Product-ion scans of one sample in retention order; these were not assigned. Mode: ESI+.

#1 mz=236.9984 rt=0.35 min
132.9875;100
176.0661;50
236.9983;34
103.0132;22
147.0031;13
62.9821;12
80.9481;7
156.9872;6
169.9860;6
177.0694;5
174.1491;4
90.9767;4
133.9908;3
174.9980;3
131.0084;3
156.1387;3
202.0715;3
220.0819;3
177.0617;3
180.8952;3
219.0242;2
177.0250;2
161.0183;2
199.9913;2
176.9777;2
115.0391;2

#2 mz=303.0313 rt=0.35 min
176.0661;100
135.0032;32
80.9480;14
184.9801;12
177.0692;11
82.9450;5
164.9206;4
90.9769;4
191.0410;3
244.9362;3
150.0140;2
177.0618;2
245.0750;2

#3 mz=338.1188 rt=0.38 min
176.0661;100
135.0031;32
159.0278;15
248.0869;9
80.9481;9
177.0695;7
338.1188;7
164.9206;7
203.0527;6
226.0449;6
90.9767;5
82.9450;4
184.9801;3
86.0966;3
234.9818;3
164.0295;3
188.0662;3
158.9643;3
218.0765;2

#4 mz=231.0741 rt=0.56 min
231.0738;100
214.0483;99
84.9598;84
208.9554;80
168.0294;78
164.9205;78
192.9111;78
133.0177;52
128.9509;47
197.1496;46
193.8995;44
158.9276;43
90.9477;43
179.8033;42
85.0287;40
166.9452;39
99.8537;39
81.0552;39
142.1272;37
55.9526;36
73.0843;35

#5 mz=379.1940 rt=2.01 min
379.1941;100
93.0700;11
261.8921;5
162.1356;4
230.8338;4
231.7692;4
245.9693;4
67.9694;4
258.2527;3
50.9749;3

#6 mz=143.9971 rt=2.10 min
84.9598;100
100.1121;18
102.9703;13
114.1153;12
121.9664;4
120.9810;3
122.0194;3
120.0237;3
72.0810;2

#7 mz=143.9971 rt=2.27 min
84.9598;100
100.1121;22
114.1153;17
102.9703;15
121.9663;5
72.0811;4
120.0238;4
122.0194;4
120.9811;3
125.9865;3

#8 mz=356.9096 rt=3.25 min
90.9767;100
220.9347;66
288.9222;31
80.9482;7
102.0914;5
91.8925;5
240.1635;5
350.9722;5
84.0677;4
147.1171;4
91.0585;4
110.0908;4
66.0619;4
55.8998;4

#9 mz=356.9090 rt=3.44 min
90.9767;100
220.9348;67
288.9220;28
80.9480;5
112.1179;4
238.8187;4
305.1755;4
116.1405;4

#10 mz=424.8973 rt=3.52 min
90.9767;100
220.9347;58
288.9223;35
312.9917;7
66.9979;5
59.9814;4

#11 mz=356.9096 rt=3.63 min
90.9767;100
220.9347;51
288.9225;26
221.9385;6
91.8925;4
133.1099;4
91.9131;4
271.0048;4
203.8272;4
219.9075;3
187.7792;3
84.0936;3
154.9083;3
59.9498;3
86.0207;3
75.9816;3
51.0308;2

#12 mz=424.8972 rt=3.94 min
90.9767;100
220.9346;71
288.9216;22
193.8976;7
178.1580;6
250.0142;6
163.2108;6
127.1650;6
226.1831;6
85.0778;5

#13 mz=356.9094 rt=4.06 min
90.9767;100
220.9347;56
288.9219;25
91.8914;4
80.9481;4
277.1801;3
340.9603;3
123.9918;3
214.8030;3
244.2727;3
75.0648;3
149.9115;3
243.0408;3
78.9172;2
52.0237;2
55.9690;2

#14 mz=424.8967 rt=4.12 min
90.9767;100
220.9347;81
288.9220;32
169.0948;5
368.8592;5
297.1017;5
106.9505;5
120.1195;5
176.8881;4
106.9675;4
121.9544;4
195.8410;4
57.9476;4
277.8955;4
57.9954;4

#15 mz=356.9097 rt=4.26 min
90.9767;100
220.9348;69
288.9220;23
74.0966;3
201.8298;3
221.9381;3
243.0305;3
354.7539;3
95.0855;3
87.0441;3
87.9739;3
82.0541;2
228.7925;2
226.7973;2

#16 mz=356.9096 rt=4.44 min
90.9767;100
220.9347;57
288.9221;18
80.9481;4
317.0972;4
139.0753;3
351.0728;3
277.8228;3
222.0166;3
174.0882;3
56.8979;3
56.0239;3

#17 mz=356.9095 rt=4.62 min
90.9767;100
220.9347;58
288.9221;27
80.9481;6
324.8184;3
121.1009;3
114.9233;3
64.9778;3
117.1108;3
91.9801;2
56.9594;2
70.9568;2
68.0442;2
53.9362;2

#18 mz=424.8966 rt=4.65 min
90.9767;100
220.9347;60
288.9217;35
359.8423;4
169.9555;4
327.1922;4
103.0754;3
327.8018;3
262.8939;3
248.0269;3
260.7803;3
167.8956;3
263.7084;3
80.9481;3
96.8610;3

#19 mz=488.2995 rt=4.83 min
74.0967;100
80.9481;23
90.9769;19
91.8908;14
226.9521;12
216.9236;10
201.8165;7
419.8673;7
280.7966;7
282.7887;7
218.1937;7
334.8404;6
108.8585;6
205.2372;6
64.9536;6
55.0794;6

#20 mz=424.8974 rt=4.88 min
90.9767;100
220.9347;58
288.9220;30
89.0599;10
64.9779;4
264.2973;3
147.1021;3
100.8779;3
110.1017;3
196.9887;3
80.9482;3
105.1216;3
97.9635;2
96.8976;2

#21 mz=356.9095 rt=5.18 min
90.9767;100
220.9347;63
288.9220;23
91.8918;4
80.9481;3
205.8472;3
346.2121;3
277.0016;2
97.1015;2
156.0152;2
157.9826;2
284.8127;2

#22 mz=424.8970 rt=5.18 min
90.9767;100
220.9347;60
288.9219;32
91.8919;9
80.9480;8
195.1235;5
89.0599;5
334.7645;3
290.1785;3
234.1552;3
93.0401;3
63.9390;2

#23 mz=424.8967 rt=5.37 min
90.9767;100
220.9348;75
288.9217;33
80.9481;9
91.8910;6
221.9376;4
420.7140;4
182.9613;4
177.7985;4
78.0541;3
108.1283;3
53.0555;3

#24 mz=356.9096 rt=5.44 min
90.9767;100
220.9348;73
288.9222;25
91.8912;5
221.9382;4
304.8268;3
101.1075;3
330.7325;3
313.2116;3
158.9635;3
103.0395;3
92.9445;3
65.9491;2
59.9242;2

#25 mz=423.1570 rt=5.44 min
90.9767;100
220.9348;46
288.9219;29
82.9451;8
158.9640;6
357.1475;5
229.1587;4
344.4165;4
80.9479;4
191.1072;3
282.1787;3
257.1537;3
298.0472;3
193.9214;3
408.6950;3

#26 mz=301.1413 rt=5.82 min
90.9767;100
301.1407;53
88.0757;41
165.9782;37
96.9219;25
80.9480;23
121.8659;19
161.9590;18

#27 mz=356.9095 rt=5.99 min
90.9767;100
220.9345;56
288.9226;28
221.9384;6
342.3465;4
272.7454;4
253.0022;4
297.8221;4
200.9179;4
97.1086;3
95.9582;3

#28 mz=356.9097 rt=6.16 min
90.9767;100
220.9346;64
288.9224;18
82.9450;6
221.9375;6
131.9786;5
227.9993;5
279.7480;5
124.0832;4
66.9962;4
55.0633;4

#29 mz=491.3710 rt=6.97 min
491.3700;100
90.9768;29
91.8921;15
184.8894;15
211.0720;9
291.7799;8
469.0526;8
252.7486;7
225.9397;7
101.0170;7
186.8967;6
150.1536;6
158.9464;6
240.0324;6
66.0751;5

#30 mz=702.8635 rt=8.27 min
226.9517;100
158.9641;47
90.9767;45
362.9261;12
241.2162;6
405.9693;6
179.0997;6
569.6344;6
488.7496;5
638.4286;5
222.2552;5
121.0178;5
545.1157;5
490.5767;5
179.8859;5
291.1039;5
87.0908;4
74.0345;4
57.9820;4

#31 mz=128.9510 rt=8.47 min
87.0041;100
113.9639;54
77.9990;16
86.0065;8
96.0094;8
88.9526;6
111.9685;3
87.0554;3

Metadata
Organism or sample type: Homo sapiens
Instrument: Q Exactive
Run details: material: serum
Title: U19 T1000 Serum Untargeted Metabolomics
